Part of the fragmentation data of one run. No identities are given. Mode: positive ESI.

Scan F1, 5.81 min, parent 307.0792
strong (>30%): 163.0743 291.1958
medium (5-30%): 123.0795 125.0603 129.0537 143.0702 153.0855 160.9844 171.1364 179.1035 188.9840 191.1026 208.1094 209.1087 219.0861 235.1310 245.1835 262.0768 267.0080 282.1779 292.1995 305.2018

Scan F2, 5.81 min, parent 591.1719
strong (>30%): 307.0912
medium (5-30%): 163.0722 243.1552 261.1097 293.2078 308.0955 335.2101 337.1039 355.1807 385.2238
weak (<5%): 105.0319 135.0829 145.0652 155.1035 243.1149 255.2279 267.1542 295.1857 305.1908 343.2439 448.2524 463.7052

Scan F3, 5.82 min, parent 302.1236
strong (>30%): 163.0732
medium (5-30%): 105.0322 106.0348 164.0758 178.0857 260.1524
weak (<5%): 91.0578 113.0590 123.0739 125.0603 126.1611 140.9781 147.1149 173.1345 175.0705 177.0860 195.0253 218.8948 221.0829 223.1422 255.2247 261.1125

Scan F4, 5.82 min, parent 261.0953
strong (>30%): 95.0448 95.0913 123.0793 127.1086 133.0617 139.0700 143.0655 156.9636 180.1897 223.2006 226.1548 227.1605 241.1535 243.2389 259.0984

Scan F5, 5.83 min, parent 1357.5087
strong (>30%): 1117.4756 1177.4912 1237.5347 1238.5266 1239.5260 1297.5573 1298.5529 1352.6136 1353.6285
medium (5-30%): 95.0467 169.0982 177.0914 203.1064 209.1260 263.1626 333.1785 367.9926 753.2873 877.3943 938.4287 997.4518 1299.5636

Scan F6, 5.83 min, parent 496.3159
strong (>30%): 104.1055 124.9981 184.0721 478.3283
medium (5-30%): 98.9826 105.1095 151.1110 163.0663 185.0706 229.1907 233.0686 261.1060 271.0975 287.0211 309.2064 357.6957 362.7180 409.6911 411.7097 430.1662 479.3253 493.3586

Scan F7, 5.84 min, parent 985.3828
strong (>30%): 91.0546 116.0636 169.1002 172.1132 213.0408 235.1409 236.1502 249.1629 289.1504 303.2102 391.2513 423.0090 505.2690 565.2697 625.2855 647.2814 671.4547 745.3340 805.3688 981.4825 982.4825 983.5692

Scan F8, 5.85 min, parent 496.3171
strong (>30%): 104.1053 184.0708
medium (5-30%): 98.9822 124.9985 125.0982 135.0829 177.0888 185.0738 261.1092 279.2314 311.2971 345.2397 375.1823 463.2890 477.2879 478.3264 479.3295
weak (<5%): 105.1043 208.1382 211.1319 404.2646 477.0680

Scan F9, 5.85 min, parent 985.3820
strong (>30%): 91.0536 129.0645 141.0663 165.0739 166.0819 203.0809 234.1376 235.1387 275.1800 303.2045 304.2022 323.1985 363.2303 364.2404 387.1879 565.2742 625.2919 626.2754 904.4333 905.3973 930.4068 983.4567

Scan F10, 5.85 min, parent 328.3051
strong (>30%): 310.3077
medium (5-30%): 149.0626 235.1403 280.3013 281.3045 285.2729 311.3105
weak (<5%): 105.0280 108.0796 109.0615 135.1269 153.0897 155.1086 217.1395 239.2402 245.1155 263.9211 267.2750 268.1595 292.2993 294.2847 303.2988

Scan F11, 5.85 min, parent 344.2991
strong (>30%): 105.0321 163.0741
medium (5-30%): 100.0477 106.0347 106.0840 115.0741 133.1007 139.1546 149.9402 164.0765 165.0842 250.9928 261.0961 283.2596 285.2724 297.2903 303.1291 309.2415 311.2375 312.6913 342.2025 342.3165

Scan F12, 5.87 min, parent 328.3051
strong (>30%): 310.3079 311.3118
medium (5-30%): 149.0565 280.2978 292.2940
weak (<5%): 95.0846 109.0989 123.1159 163.0723 164.0181 177.1258 229.2148 237.0832 268.1431 268.2710 281.2995 285.2784 286.2787 295.1858 303.2845 312.3188 313.3116

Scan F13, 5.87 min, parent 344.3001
strong (>30%): 105.0328 163.0738
medium (5-30%): 103.0488 106.0360 106.0835 111.0827 153.0208 164.0746 209.1231 211.1810 228.1115 255.1899 257.0895 265.2470 274.9872 283.2614 288.1405 302.0673 308.2877 319.1580
weak (<5%): 166.0870 181.1545

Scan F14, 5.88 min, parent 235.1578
strong (>30%): 179.1052 233.0793
medium (5-30%): 107.0589 113.9338 122.0703 133.0182 160.9870 175.1469 179.0733 192.1898 200.0747 204.9779 215.0644

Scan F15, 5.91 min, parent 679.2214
strong (>30%): 337.1031 365.1338
medium (5-30%): 338.1075 366.1355 677.3312
weak (<5%): 93.0684 104.0623 105.0331 149.0563 163.0726 163.1102 227.1305 297.9726 317.1757 335.1806 337.1967 338.2659 339.1069 357.2920 362.1290 381.1088 399.2353

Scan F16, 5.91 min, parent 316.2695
strong (>30%): 106.0853 149.0584 255.2290
medium (5-30%): 88.0719 105.0327 106.0358 107.0877 139.0757 163.0711 167.0649 177.0940 178.0954 184.1206 209.0655 298.2704 299.2724 311.2057
weak (<5%): 150.0631 183.1346 257.2360 314.1024 314.2829

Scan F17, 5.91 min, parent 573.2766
strong (>30%): 313.2712 314.2737 555.2932
medium (5-30%): 98.9825 147.1173 149.0601 163.0767 173.0220 233.0809 325.1491 335.0807 363.1306 365.1331 370.1089 379.2481 396.2140 403.2057 406.1933 523.3605 537.2761 538.2886 555.4313

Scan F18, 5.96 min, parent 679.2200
strong (>30%): 337.1035 365.1331
medium (5-30%): 338.1064 366.1388
weak (<5%): 139.0726 163.0739 167.1033 196.1404 264.9979 335.2160 339.1081 347.2598 360.1807 363.2106 367.1414 368.1468 369.2296 384.9809 463.2734 471.2238 491.3077 639.3347

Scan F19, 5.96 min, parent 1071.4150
strong (>30%): 141.0656 159.1190 207.1133 223.1441 231.1182 236.1567 245.1333 390.2502 425.2613 471.2498 509.2924 591.2953 651.3076 711.3384 771.3450 831.3737 832.3747 891.3810 892.3865 1067.5150 1068.5022 1068.5537

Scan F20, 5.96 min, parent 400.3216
strong (>30%): 147.0379 147.0669 163.0698 170.0555 213.0807 219.1717 293.2217 296.2931 299.1633 301.2871 319.2257 323.2845 328.1679 329.1984 341.2600 358.6969 365.1266 367.2439 382.3523 383.2469 391.1730 398.3702

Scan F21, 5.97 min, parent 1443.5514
strong (>30%): 203.1008 227.1398 229.0976 428.9057 643.3727 772.3140 1023.4370 1198.8644 1203.5156 1263.5248 1264.5475 1323.5515 1324.5623 1325.5635 1383.5825 1384.5930 1386.5765 1440.6663
medium (5-30%): 116.0573 235.1251 282.1848 641.3491

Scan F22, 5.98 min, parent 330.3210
strong (>30%): 149.0581 312.3255
medium (5-30%): 105.0322 150.0638 268.2974 282.3153 294.3135 296.3212 313.3293
weak (<5%): 113.0591 128.0755 138.0126 156.9788 171.0326 171.1210 186.0196 197.1441 235.2350 247.2369 271.1993 277.2240 283.2982

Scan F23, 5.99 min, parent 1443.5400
strong (>30%): 1323.5555 1383.5867 1384.5653
medium (5-30%): 129.0719 142.0733 147.0814 154.0803 248.1525 283.1710 325.1331 359.1452 425.2409 500.2099 721.0584 822.3851 1083.4716 1143.5184 1203.5382 1324.5656 1363.3545 1439.6498 1441.6576

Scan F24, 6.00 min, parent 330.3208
strong (>30%): 149.0587 312.3240
medium (5-30%): 105.0314 137.1264 150.0605 253.2093 268.2918 282.3157 294.3125 313.3279 314.3330
weak (<5%): 97.0988 153.1636 171.0976 180.1818 191.1747 234.9514 268.0326 288.1406 295.2133 310.3123 328.0815

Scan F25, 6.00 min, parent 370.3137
strong (>30%): 224.1146 251.2363 266.2594 277.1080 279.2290 309.2780 310.2776 352.2805 353.2628
medium (5-30%): 114.0930 130.1584 166.1255 172.9385 175.1417 233.2206 253.2121 264.9073 270.1656 278.1747 308.3856 328.3516 350.1965

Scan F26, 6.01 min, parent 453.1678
strong (>30%): 94.0358 107.0384 133.0836 141.1094 147.0813 163.0723 164.0716 189.1591 190.1228 243.1492 244.2324 265.1630 284.1386 295.0695 303.1569 304.2032 305.1367 342.2137 349.1556 413.2079 415.2919 435.3529

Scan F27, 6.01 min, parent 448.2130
strong (>30%): 105.0324 149.0571 163.0739
medium (5-30%): 106.0356 120.9658 125.0938 141.1128 151.1062 162.0078 164.0767 173.1346 174.0305 183.1025 192.1817 219.0215 256.1565 295.0715 321.1538 362.1769 378.1845 389.7390 431.2056

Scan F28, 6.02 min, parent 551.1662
strong (>30%): 105.0323 149.0579 193.0837
medium (5-30%): 106.0342 150.0626 163.0735 194.0878
weak (<5%): 124.0419 152.1024 195.0889 224.9963 240.1451 242.1395 250.1147 261.1089 287.1829 341.0979 342.1120 351.1514 352.1349 385.1255 548.3611

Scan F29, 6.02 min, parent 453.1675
strong (>30%): 115.0719 119.0838 121.0619 139.1452 141.1175 176.1534 177.1078 188.1159 204.1107 207.1612 232.1317 243.1212 300.1802 310.1336 315.1892 334.0973 365.7231 367.7524 375.6869 397.2307 411.8711 442.7847

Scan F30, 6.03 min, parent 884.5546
strong (>30%): 107.0837 121.0619 131.0581 135.1130 154.0728 157.0995 163.0748 209.0973 225.1246 233.1880 286.0855 329.1616 367.2112 399.2236 539.3054 577.1448 599.1100 604.3505 617.4066 657.4221 723.8136 867.5541

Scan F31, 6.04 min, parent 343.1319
strong (>30%): 105.0325 163.0739
medium (5-30%): 164.0775
weak (<5%): 106.0358

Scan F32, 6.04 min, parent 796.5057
strong (>30%): 93.0666 121.0611 135.1125 147.1174 159.1131 161.0915 180.0057 214.1411 229.1366 231.0123 233.1868 234.1858 239.1233 289.1707 365.1322 366.1374 485.3062 624.3421 647.8026 779.5299 780.5208 794.5180

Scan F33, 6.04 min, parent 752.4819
strong (>30%): 96.0904 126.0696 133.1030 147.0764 163.0737 164.0792 191.0120 210.0960 219.0621 233.1890 265.1596 277.2155 321.1700 411.1331 424.2143 436.2202 484.2381 523.2759 582.8350 619.3843 634.2721 735.4907

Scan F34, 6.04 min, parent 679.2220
strong (>30%): 337.1023 365.1335
medium (5-30%): 105.0303 139.1077 147.0837 149.0617 163.0722 167.0981 279.2301 318.1785 333.1732 335.2148 337.2038 338.1054 338.2018 357.1952 362.1253 366.1361 442.3372 529.7859 676.5688 677.4948

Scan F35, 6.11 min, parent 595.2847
strong (>30%): 177.0901 273.1661 377.1929 401.2148
medium (5-30%): 105.0315 111.0441 129.0526 141.1269 163.0736 178.0923 201.1138 349.1518 365.1300 378.1912 383.8270 402.2200 473.2693 474.2769 505.2335 577.3036 578.3029 579.3248

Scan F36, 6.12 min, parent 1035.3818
strong (>30%): 693.2751 694.2797
medium (5-30%): 149.1015 343.1470 351.1280 362.2223 365.1357 369.1428 387.1494 399.1099 405.1575 423.1708 473.1721 572.2344 607.2574 639.4350 693.4174 695.2405 695.3270 696.2925 711.2917 726.1547

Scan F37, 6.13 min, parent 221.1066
strong (>30%): 105.0322 163.0739
medium (5-30%): 106.0347 108.9723 115.0720 116.9930 134.9883 160.9902 163.1536 164.0756 179.0002 182.9803 197.0105 198.0300 199.0385 215.0194 217.0224 218.0135 218.0458 218.0751
weak (<5%): 162.9960

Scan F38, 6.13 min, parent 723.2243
strong (>30%): 381.1080
medium (5-30%): 382.1118 383.1079 384.1089
weak (<5%): 105.0314 108.0548 109.1002 153.0866 163.0737 187.1492 215.0528 251.1252 282.1815 306.0960 338.0337 362.1279 365.1273 384.2439 552.3063 553.7183 682.4409 706.4293

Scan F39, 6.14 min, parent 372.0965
strong (>30%): 105.0317 163.0725 370.1120
medium (5-30%): 164.0761 293.0255 295.0471 297.0368 309.0938
weak (<5%): 104.8590 106.0354 183.0299 204.9742 235.0093 236.9792 237.0037 260.0147 273.0231 283.1475 289.1912 301.0525 310.0995 313.0598

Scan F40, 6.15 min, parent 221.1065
strong (>30%): 105.0328 163.0734
medium (5-30%): 106.0380 112.9893 116.9973 149.0190 151.9824 160.9884 164.0762 172.1133 178.9984 180.0004 182.9883 191.0038 197.0107 200.9983 212.9878 213.9871 215.0240 218.0810 219.0686 219.1510

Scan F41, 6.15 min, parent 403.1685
strong (>30%): 105.0324 163.0738
medium (5-30%): 106.0362 164.0776 365.1338
weak (<5%): 117.0317 133.0962 140.1414 146.9945 165.0784 166.1204 185.0852 193.1006 200.0748 221.1245 284.0816 301.1028 343.1483 344.1436 347.1672 399.1046 401.3359

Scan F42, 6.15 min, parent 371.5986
strong (>30%): 105.0325 163.0731
medium (5-30%): 106.0355 107.0322 163.1307 164.0767 165.1276 203.1037 214.9861 234.9986 237.0037 254.0226 259.2427 267.0419 269.0621 293.0311 301.2180 309.0633 310.0917 340.6560 363.0818 369.1122

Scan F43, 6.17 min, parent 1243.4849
strong (>30%): 193.0992 823.3850 883.4181 944.4760 1003.4550 1063.4785 1064.4686 1065.4745 1123.4919 1124.4952 1183.5083 1184.5154
medium (5-30%): 207.1184 367.2800 621.3462 681.3610 693.3704 884.4089 1125.5187 1163.5385 1239.5833 1240.5752

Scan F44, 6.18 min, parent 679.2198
strong (>30%): 337.1026 365.1333 366.1370
medium (5-30%): 338.1082
weak (<5%): 105.0321 163.0736 192.0163 192.9624 195.1100 243.0916 251.0968 307.2553 338.2164 339.1081 355.1847 362.1201 367.1393 409.3010 661.4249 663.4067 668.4793 677.3753

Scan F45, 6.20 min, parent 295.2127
strong (>30%): 277.2146
medium (5-30%): 105.0708 107.0845 123.1154 125.0947 147.1149 149.1304 151.1115 152.1124 153.0896 161.1299 163.1451 171.1133 175.1466 199.1467 221.1519 231.2111 241.1938 242.1950 249.2168 257.2434 278.2161

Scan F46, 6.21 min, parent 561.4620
strong (>30%): 95.0860 105.0361 109.0966 113.1013 121.0991 140.1179 149.0578 194.1407 195.1337 223.0532 235.1707 245.0159 315.1818 321.2463 327.1493 333.1713 365.1325 384.3032 399.2117 421.2240 498.4857 532.4022

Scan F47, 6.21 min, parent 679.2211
strong (>30%): 337.1028 365.1329
medium (5-30%): 338.1082 366.1378 367.1398
weak (<5%): 103.0185 141.1246 245.1204 319.1957 337.2007 338.2001 339.1146 339.1987 356.2045 360.6875 363.2619 378.0645 380.1626 388.1933 399.1839 617.4906 677.3906

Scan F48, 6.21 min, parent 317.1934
strong (>30%): 105.0319 149.0566
medium (5-30%): 91.0541 97.0967 104.0583 112.1224 125.0559 140.1485 150.0597 163.0748 163.1499 175.1461 176.1534 177.0895 179.1397 208.1840 222.0892 245.2225 246.2237 247.2366 263.2348 279.2334

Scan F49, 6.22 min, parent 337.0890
strong (>30%): 335.1234
medium (5-30%): 110.9788 134.9975 153.0554 159.0907 179.0069 185.0122 197.0045 198.1811 199.1731 205.1118 213.1648 220.0054 228.1176 237.0374 239.0958 257.2459 283.2077 295.1590 311.0833 321.1895 335.1850

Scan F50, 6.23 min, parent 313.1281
strong (>30%): 91.0530 149.0214 149.0580
medium (5-30%): 92.0546 105.0311 141.1223 150.0206 150.0598 151.1087 155.1051 163.1511 175.1443 177.0923 177.1577 206.1068 240.1298 245.2225 251.2355 253.1931 263.2316 273.1935 289.1743

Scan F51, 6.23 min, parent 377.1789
strong (>30%): 297.2378
medium (5-30%): 105.0301 109.0637 149.0607 150.0693 154.1272 163.0724 165.0638 199.0637 218.0664 263.2434 265.2504 275.2599 281.1338 297.0643 298.2390 335.1131 343.2168 374.7013 375.1902 375.2865

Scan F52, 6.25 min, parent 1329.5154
strong (>30%): 169.0868 193.0998 194.1005 219.1098 245.1269 273.1606 707.3658 1089.4917 1149.5090 1209.5372 1210.5321 1211.5264 1269.5381 1270.5599 1326.6160 1327.5931
medium (5-30%): 257.1263 407.2791 538.3918 789.3726 1109.8306 1325.6147

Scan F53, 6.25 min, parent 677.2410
strong (>30%): 337.1021 365.1350
medium (5-30%): 163.0744 338.1068 366.1371
weak (<5%): 102.0944 105.0311 109.0989 144.1090 164.0761 202.1046 222.1337 297.1927 308.1656 339.1071 343.1517 344.1516 367.1402 368.1491 427.7822 458.3056 675.3585

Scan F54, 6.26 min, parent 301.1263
strong (>30%): 93.0685 97.1046 98.0965 113.0591 131.0809 132.9976 155.1037 155.1458 163.0758 174.1564 178.0955 214.1209 240.2394 245.0719 245.2390 247.0799 271.0813 275.2512 285.2681 286.1755 286.2807 298.3472

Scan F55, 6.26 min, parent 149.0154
strong (>30%): 105.0311
medium (5-30%): 106.0369 115.0720 119.0665 121.0270 147.1156

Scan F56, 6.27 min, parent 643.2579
strong (>30%): 365.1348
medium (5-30%): 366.1364 367.1379 640.4000
weak (<5%): 105.0321 149.0564 151.0695 163.0752 165.1174 209.1232 293.2115 327.1674 333.1424 343.2213 344.3428 347.1783 365.2502 444.3521 611.4119 625.4321 640.9191 641.4145

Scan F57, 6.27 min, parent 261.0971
strong (>30%): 93.0666 95.0836 111.0429 123.1182 135.1140 143.1036 147.1127 151.1453 155.1048 163.1485 184.1721 191.9750 193.1558 197.9712 209.1060 209.1593 224.0610 227.1667 231.1484 241.1352 245.2224 259.0959

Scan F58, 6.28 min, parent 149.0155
strong (>30%): 121.0271
medium (5-30%): 93.0325 105.0320 122.0301

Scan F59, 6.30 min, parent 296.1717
strong (>30%): 149.0221
medium (5-30%): 103.0750 113.0936 121.0284 149.0947 150.0246 155.1003 205.0843 237.1842 257.2464 261.0361 262.2227 266.9942 279.2282 281.0487
weak (<5%): 131.0863 133.9715 163.0063 216.1475 235.0581 241.1562 279.2799

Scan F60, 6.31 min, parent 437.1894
strong (>30%): 195.0138 204.0172 222.9870 253.0725 261.0394 279.0502 283.0874 296.1499 297.0620 307.1375 353.1173
medium (5-30%): 149.0227 186.0043 227.2017 241.0002 265.0763 280.0613 283.0436 335.1193 377.2917 409.1767 435.2690

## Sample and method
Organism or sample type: Homo sapiens
Instrument: maXis
Material: skin swab
Dataset: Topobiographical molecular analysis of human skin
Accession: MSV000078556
